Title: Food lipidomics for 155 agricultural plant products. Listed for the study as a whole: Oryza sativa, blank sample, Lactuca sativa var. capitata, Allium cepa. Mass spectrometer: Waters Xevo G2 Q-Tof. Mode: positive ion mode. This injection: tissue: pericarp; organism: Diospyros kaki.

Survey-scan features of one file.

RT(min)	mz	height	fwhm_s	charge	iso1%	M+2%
6.05	190.959	8.3e2	12	-	-	-
6.05	698.275	6.1e2	2	-	-	-
6.05	839.629	4.9e2	1	-	-	-
6.05	666.601	3.6e2	4	-	-	-
6.05	828.630	8.4e2	3	-	-	-
6.05	684.609	5.4e2	2	-	-	-
6.05	777.613	4.3e2	8	-	-	-
6.05	678.609	3.6e2	2	-	-	-
6.05	183.154	3.4e2	2	-	-	-
6.05	690.515	3.4e2	5	-	-	-
6.05	681.588	3.3e2	3	-	-	-
6.06	700.627	4.5e2	3	-	-	-
6.07	147.934	8.2e2	5	-	-	-
6.07	524.540	3.4e2	2	-	-	-
6.07	835.647	6.9e2	2	-	-	-
6.07	690.499	4.5e2	3	-	-	-
6.07	301.216	4.4e2	3	-	-	-
6.07	816.645	4.3e2	2	-	-	-
6.07	1049.769	3.9e2	2	-	-	-
6.07	844.696	6.1e2	3	-	-	-
6.07	838.623	3.8e2	4	-	-	-
6.08	1048.791	4.9e2	1	-	-	-
6.08	666.591	3.5e2	2	-	-	-
6.09	562.486	8.2e2	4	-	-	-
6.09	188.960	7.0e2	2	-	-	-
6.09	554.444	4.6e2	3	-	-	-
6.09	760.586	3.7e2	4	-	-	-
6.09	805.613	6.4e2	2	-	-	-
6.09	803.641	5.7e2	2	-	-	-
6.09	427.379	4.4e2	2	-	-	-
6.09	183.147	4.1e2	2	-	-	-
6.09	813.628	3.8e2	2	-	-	-
6.09	797.626	3.5e2	1	-	-	-
6.10	149.025	9.8e2	3	-	-	-
6.10	171.152	5.9e2	7	-	-	-
6.10	983.708	4.2e2	2	-	-	-
6.10	1030.806	3.6e2	5	-	-	-
6.10	898.748	5.9e2	2	-	-	-
6.10	816.633	5.8e2	3	1	53	34
6.10	795.614	5.1e2	3	-	-	-
